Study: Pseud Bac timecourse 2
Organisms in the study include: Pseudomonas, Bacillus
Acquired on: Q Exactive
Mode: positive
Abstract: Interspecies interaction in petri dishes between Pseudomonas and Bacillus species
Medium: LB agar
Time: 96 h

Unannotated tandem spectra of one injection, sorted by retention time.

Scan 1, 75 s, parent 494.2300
(494.227, 100%)
(395.154, 66%)
(248.101, 42%)
(377.143, 15%)
(266.111, 12%)
(476.211, 10%)
(477.154, 10%)
(405.174, 9%)
(264.132, 7%)
(362.132, 7%)
(334.137, 7%)
(359.134, 6%)
(380.146, 5%)
(230.092, 5%)
(169.059, 4%)

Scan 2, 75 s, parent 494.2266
(494.227, 100%)
(395.154, 61%)
(248.100, 40%)
(476.212, 13%)
(377.144, 12%)
(477.153, 10%)
(266.110, 10%)
(405.174, 9%)
(334.137, 7%)
(264.133, 7%)
(359.132, 6%)
(169.059, 5%)
(362.132, 5%)
(380.144, 5%)
(230.090, 4%)
(155.043, 3%)
(152.032, 3%)
(378.129, 3%)

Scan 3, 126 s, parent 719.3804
(360.193, 100%)
(263.139, 45%)
(229.155, 31%)
(217.134, 22%)
(245.129, 20%)
(104.053, 7%)
(116.071, 5%)
(229.101, 4%)
(126.055, 4%)
(98.060, 4%)
(120.081, 4%)

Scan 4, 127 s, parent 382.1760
(382.176, 100%)
(269.093, 32%)
(285.121, 28%)
(188.068, 14%)
(138.053, 12%)
(172.040, 11%)
(251.082, 9%)
(198.053, 5%)
(235.106, 5%)
(154.084, 3%)
(217.095, 3%)
(364.164, 2%)
(251.137, 1%)
(267.111, 1%)

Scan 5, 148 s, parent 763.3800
(763.376, 100%)
(746.348, 27%)
(674.362, 24%)
(506.275, 15%)
(649.334, 12%)
(614.305, 2%)
(521.892, 2%)
(247.797, 2%)
(355.372, 2%)
(99.015, 2%)
(78.023, 2%)

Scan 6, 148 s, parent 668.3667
(229.155, 100%)
(212.103, 55%)
(440.251, 41%)
(539.270, 19%)
(440.200, 16%)
(167.082, 12%)
(439.198, 12%)
(184.108, 11%)
(650.302, 9%)
(195.077, 8%)
(201.123, 7%)
(309.145, 5%)
(86.096, 4%)
(538.264, 4%)
(343.198, 4%)
(183.149, 4%)
(551.232, 3%)
(326.172, 3%)
(569.242, 3%)

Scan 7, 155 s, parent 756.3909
(756.391, 100%)
(657.322, 24%)
(556.275, 11%)
(595.322, 6%)
(613.295, 6%)
(459.222, 3%)
(336.153, 3%)
(611.314, 2%)
(639.315, 2%)
(435.221, 2%)
(712.366, 2%)
(546.284, 2%)
(292.126, 2%)
(86.097, 1%)
(274.153, 1%)
(229.156, 1%)
(510.270, 1%)
(441.209, 1%)

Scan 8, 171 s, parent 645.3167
(229.155, 100%)
(645.310, 36%)
(217.134, 28%)
(389.182, 22%)
(270.108, 14%)
(417.176, 13%)
(224.103, 12%)
(115.086, 10%)
(252.098, 9%)
(371.170, 8%)
(183.150, 6%)
(548.255, 5%)
(86.096, 4%)
(120.081, 4%)
(127.087, 4%)
(245.129, 4%)
(155.082, 3%)

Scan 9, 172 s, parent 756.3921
(756.391, 100%)
(657.322, 23%)
(556.272, 10%)
(595.322, 6%)
(613.297, 5%)
(229.155, 5%)
(336.154, 4%)
(639.315, 2%)
(611.314, 2%)
(459.225, 1%)
(510.272, 1%)
(441.472, 1%)
(212.103, 1%)
(387.239, 1%)
(208.907, 1%)
(196.065, 1%)

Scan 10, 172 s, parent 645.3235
(229.155, 100%)
(217.134, 32%)
(389.183, 18%)
(270.109, 16%)
(417.177, 15%)
(224.103, 13%)
(115.087, 11%)
(371.170, 7%)
(245.129, 6%)
(252.098, 6%)
(120.081, 4%)
(548.255, 4%)
(155.081, 3%)
(127.050, 3%)
(183.149, 3%)
(127.087, 3%)
(242.114, 3%)
(473.277, 3%)

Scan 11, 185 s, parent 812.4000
(812.393, 100%)
(699.315, 33%)
(229.155, 13%)
(263.140, 11%)
(778.001, 9%)
(292.130, 8%)
(516.082, 8%)
(206.915, 7%)
(229.261, 6%)
(79.935, 6%)

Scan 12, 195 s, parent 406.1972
(275.066, 100%)
(406.193, 85%)
(307.125, 65%)
(219.077, 30%)
(189.066, 22%)
(247.072, 12%)
(388.149, 10%)
(229.061, 8%)
(309.179, 5%)
(87.886, 5%)
(369.063, 5%)
(131.027, 4%)
(122.912, 4%)
(134.134, 4%)
